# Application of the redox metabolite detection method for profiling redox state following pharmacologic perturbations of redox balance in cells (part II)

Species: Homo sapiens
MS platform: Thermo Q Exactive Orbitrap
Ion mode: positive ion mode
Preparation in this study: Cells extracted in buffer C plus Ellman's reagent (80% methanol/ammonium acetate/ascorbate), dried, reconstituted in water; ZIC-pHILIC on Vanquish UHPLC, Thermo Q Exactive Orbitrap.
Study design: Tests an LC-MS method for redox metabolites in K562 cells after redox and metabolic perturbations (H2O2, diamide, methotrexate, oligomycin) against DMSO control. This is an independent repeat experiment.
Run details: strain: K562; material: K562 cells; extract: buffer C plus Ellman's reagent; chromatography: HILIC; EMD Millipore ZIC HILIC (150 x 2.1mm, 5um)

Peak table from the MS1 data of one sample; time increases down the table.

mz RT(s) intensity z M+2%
823.794 1143 1.2e5 - -
129.154 1143 1.1e5 - -
235.012 1143 8.9e4 - -
128.914 1145 3.2e5 - -
509.849 1145 2.7e5 - -
128.970 1145 2.4e5 - -
625.801 1145 2.4e5 - -
128.963 1145 2.2e5 - -
320.903 1145 2.0e5 - -
835.755 1145 2.0e5 - -
638.795 1145 1.9e5 - -
582.271 1145 1.4e5 - -
484.894 1145 1.2e5 - -
707.261 1145 1.1e5 - -
252.025 1148 1.4e5 - -
784.743 1148 1.3e5 - -
666.320 1148 1.1e5 - -
425.286 1148 1.0e5 - -
261.120 1148 9.2e4 - -
180.964 1150 1.3e5 - -
140.068 1150 6.3e4 - -
729.244 1152 2.3e5 - -
164.930 1152 1.2e5 - -
961.723 1152 9.1e4 - -
919.736 1152 7.7e4 - -
941.718 1152 6.5e4 - -
484.843 1152 6.1e4 - -
890.707 1152 5.7e4 - -
136.950 1152 5.6e4 - -
206.943 1152 5.4e4 - -
365.126 1154 1.2e5 - -
186.912 1154 8.7e4 - -
256.058 1154 8.1e4 - -
162.929 1154 7.9e4 - -
217.104 1154 6.0e4 - -
677.310 1154 5.1e4 - -
343.645 1156 1.5e5 - -
186.944 1156 5.2e4 - -
959.754 1156 5.0e4 - -
538.162 1158 5.6e4 - -
685.280 1160 2.7e5 1 -
266.896 1160 4.9e4 - -
343.144 1165 4.6e5 - -
146.159 1165 6.1e4 - -
462.819 1167 3.3e5 - -
568.783 1167 2.4e5 - -
502.812 1167 2.0e5 - -
652.764 1167 8.9e4 - -
414.849 1167 5.4e4 - -
250.891 1169 9.3e5 - -
290.883 1169 7.5e5 - -
356.855 1169 4.8e5 - -
396.847 1169 4.2e5 - -
184.920 1169 4.1e5 - -
412.821 1169 2.5e5 - -
478.793 1169 2.3e5 - -
334.873 1169 1.5e5 - -
84.911 1169 9.6e4 - -
252.889 1169 6.2e4 - -
266.865 1171 8.1e5 - -
306.857 1171 5.4e5 - -
372.829 1171 3.3e5 - -
388.803 1171 2.5e5 - -
268.863 1171 1.1e5 - -
350.847 1171 9.6e4 - -
340.267 1171 5.5e4 - -
97.991 1171 4.5e4 - -
282.839 1174 8.6e5 - -
200.893 1174 5.3e5 - -
322.831 1174 5.2e5 - -
404.777 1174 3.1e5 - -
284.837 1174 1.9e5 - -
444.769 1174 1.6e5 - -
366.821 1174 1.5e5 - -
202.892 1174 7.0e4 - -
648.655 1174 5.6e4 - -
287.221 1174 4.4e4 - -
338.805 1176 3.8e5 - -
420.751 1176 2.1e5 - -
382.795 1176 1.7e5 - -
460.743 1176 1.2e5 - -
542.689 1176 1.2e5 - -
340.803 1176 1.1e5 - -
482.751 1176 1.0e5 - -
504.734 1176 9.6e4 - -
422.749 1176 8.7e4 - -
344.839 1176 5.9e4 - -
644.707 1176 5.7e4 - -
606.751 1176 5.1e4 - -
558.662 1178 1.1e5 - -
476.717 1178 1.1e5 - -
520.707 1178 9.7e4 - -
544.752 1178 8.8e4 - -
582.706 1178 8.6e4 - -
682.662 1178 7.3e4 - -
478.715 1178 6.8e4 - -
620.662 1178 6.7e4 - -
782.617 1178 6.3e4 - -
80.954 1178 5.2e4 - -
167.106 1178 4.6e4 - -
560.660 1178 4.5e4 - -
78.956 1180 5.0e5 - -
436.725 1180 2.8e5 - -
356.777 1180 2.3e5 - -
218.865 1180 2.2e5 - -
560.725 1180 2.0e5 - -
438.723 1180 1.2e5 - -
598.681 1180 1.2e5 - -
638.635 1180 7.0e4 - -
600.679 1180 6.1e4 - -
762.635 1180 5.7e4 - -
262.855 1180 5.6e4 - -
302.809 1180 5.3e4 - -
216.867 1182 1.0e6 - -
354.779 1182 6.1e5 - -
398.769 1182 3.3e5 - -
498.725 1182 2.1e5 - -
260.857 1182 1.9e5 - -
360.813 1182 1.6e5 - -
460.769 1182 1.6e5 - -
400.767 1182 1.2e5 - -
698.636 1182 1.2e5 - -
172.919 1182 9.2e4 - -
800.591 1182 7.1e4 - -
212.851 1182 7.1e4 - -
624.724 1182 6.3e4 - -
462.767 1182 6.3e4 - -
362.811 1182 6.2e4 - -
145.049 1182 5.3e4 - -
774.546 1182 5.2e4 - -
838.545 1182 5.1e4 - -
160.908 1182 4.8e4 - -
332.161 1184 5.2e5 1 8
138.919 1184 3.7e5 - -
176.868 1184 2.5e5 - -
176.867 1184 2.4e5 - -
277.094 1184 1.7e5 - -
536.682 1184 1.7e5 - -
636.636 1184 1.2e5 - -
622.725 1184 1.1e5 - -
194.877 1184 9.9e4 - -
538.744 1184 9.2e4 - -
176.865 1184 9.0e4 - -
254.864 1184 8.9e4 - -
494.689 1184 8.3e4 - -
500.723 1184 8.2e4 - -
562.723 1184 8.0e4 - -
576.635 1184 8.0e4 - -
836.547 1184 7.6e4 - -
538.680 1184 7.5e4 - -
700.635 1184 6.6e4 - -
288.006 1184 6.5e4 - -
380.783 1184 6.3e4 - -
526.689 1184 6.0e4 - -
336.810 1184 5.8e4 - -
545.667 1184 5.7e4 - -
180.877 1184 4.9e4 - -
198.898 1184 4.9e4 - -
718.610 1184 4.9e4 - -
692.563 1184 4.8e4 - -
756.563 1184 4.7e4 - -
178.865 1184 4.6e4 - -
178.867 1184 4.5e4 - -
176.862 1184 4.4e4 - -
376.787 1187 1.0e6 1 36
96.928 1187 9.7e5 - -
414.743 1187 8.1e5 - -
234.839 1187 5.5e5 - -
180.871 1187 5.1e5 - -
476.743 1187 4.6e5 - -
372.751 1187 4.4e5 - -
514.699 1187 4.1e5 - -
576.699 1187 4.0e5 - -
243.980 1187 4.0e5 - -
452.698 1187 3.9e5 - -
416.741 1187 3.4e5 - -
638.699 1187 3.1e5 - -
676.654 1187 3.0e5 1 55
338.831 1187 2.8e5 - -
614.654 1187 2.6e5 1 53
552.655 1187 2.5e5 - -
578.697 1187 2.3e5 - -
478.741 1187 2.1e5 - -
714.610 1187 1.9e5 1 67
454.696 1187 1.9e5 - -
516.697 1187 1.8e5 - -
318.782 1187 1.6e5 - -
590.610 1187 1.6e5 - -
640.697 1187 1.6e5 - -
776.610 1187 1.5e5 - -
438.787 1187 1.5e5 - -
660.681 1187 1.4e5 - -
752.566 1187 1.4e5 - -
652.610 1187 1.4e5 - -
508.665 1187 1.4e5 - -
574.636 1187 1.3e5 - -
814.566 1187 1.3e5 1 91
798.592 1187 1.3e5 1 -
492.691 1187 1.2e5 - -
654.609 1187 1.0e5 - -
736.592 1187 9.4e4 - -
854.520 1187 8.9e4 - -
852.522 1187 8.8e4 - -
340.829 1187 8.3e4 - -
374.749 1187 7.9e4 - -
250.843 1187 7.9e4 - -
760.636 1187 7.6e4 - -
418.739 1187 7.3e4 - -
662.679 1187 7.2e4 - -
916.522 1187 6.7e4 - -
236.837 1187 6.6e4 - -
792.519 1187 6.5e4 - -
245.978 1187 6.5e4 - -
680.653 1187 6.3e4 - -
898.549 1187 6.2e4 - -
646.653 1187 5.7e4 - -
140.917 1187 5.6e4 - -
440.785 1187 5.4e4 - -
580.697 1187 5.3e4 - -
596.676 1187 5.3e4 - -
676.622 1187 5.1e4 - -
757.600 1187 5.1e4 - -
645.654 1187 4.8e4 - -
738.653 1187 4.7e4 - -
695.632 1187 4.7e4 - -
456.694 1187 4.5e4 - -
89.060 1187 4.5e4 - -
878.565 1187 4.5e4 - -
198.922 1189 2.1e5 - -
232.040 1189 1.4e5 - -
554.652 1189 1.3e5 - -
592.609 1189 1.2e5 - -
754.564 1189 1.1e5 - -
534.677 1189 9.1e4 - -
510.663 1189 7.3e4 - -
914.523 1189 6.4e4 - -
790.521 1189 6.3e4 - -
876.568 1189 5.7e4 - -
746.609 1189 5.7e4 - -
818.565 1189 5.6e4 - -
518.696 1189 5.5e4 - -
174.896 1189 5.4e4 - -
706.622 1189 5.0e4 - -
176.937 1189 4.8e4 - -
657.645 1189 4.6e4 - -
780.611 1189 4.5e4 - -
176.869 1191 2.1e5 - -
778.608 1191 8.8e4 - -
515.699 1191 6.3e4 - -
690.565 1191 6.1e4 - -
553.654 1193 5.4e4 - -
696.631 1195 5.6e4 - -
665.631 1195 5.1e4 - -
900.547 1195 4.7e4 - -
738.590 1198 6.6e4 - -
525.690 1198 6.0e4 - -
707.622 1198 5.9e4 - -
558.663 1204 9.0e4 - -
332.788 1204 5.3e4 - -
674.590 1204 5.2e4 - -
782.617 1206 5.7e4 - -
422.749 1206 4.4e4 - -
476.717 1209 6.7e4 - -
146.159 1209 6.2e4 - -
544.752 1209 6.1e4 - -
520.707 1209 5.9e4 - -
682.662 1209 5.3e4 - -
250.807 1209 5.0e4 - -
338.805 1211 2.2e5 - -
542.690 1211 7.7e4 - -
146.171 1211 5.0e4 - -
282.839 1213 4.8e5 - -
382.795 1213 1.1e5 - -
284.837 1213 1.1e5 - -
316.814 1213 7.2e4 - -
340.804 1213 7.1e4 - -
238.890 1213 6.8e4 - -
482.751 1213 6.7e4 - -
460.743 1213 6.4e4 - -
526.716 1213 5.0e4 - -
644.707 1213 4.9e4 - -
290.799 1213 4.9e4 - -
454.725 1213 4.5e4 - -
200.894 1215 2.2e5 - -
322.831 1215 1.9e5 - -
404.777 1215 1.1e5 - -
234.833 1215 5.4e4 - -
444.769 1215 5.3e4 - -
274.825 1215 4.8e4 - -
388.803 1217 8.6e4 - -
196.878 1217 8.5e4 - -
234.869 1217 8.1e4 - -
218.859 1217 5.5e4 - -
266.865 1219 2.6e5 - -
306.857 1219 1.3e5 - -
300.840 1219 8.5e4 - -
366.821 1219 5.3e4 - -
146.159 1224 6.1e4 - -
372.829 1224 5.5e4 - -
212.084 1224 4.6e4 - -
146.925 1226 8.5e4 - -
709.789 1226 6.3e4 - -
324.858 1228 4.6e4 - -
178.903 1230 6.9e4 - -
222.917 1230 5.6e4 - -
258.852 1230 5.1e4 - -
146.171 1233 6.3e4 - -
119.085 1235 1.2e5 - -
202.917 1235 5.7e4 - -
709.932 1244 6.1e4 - -
710.076 1244 5.4e4 - -
146.159 1244 4.7e4 - -
128.953 1246 8.5e5 - -
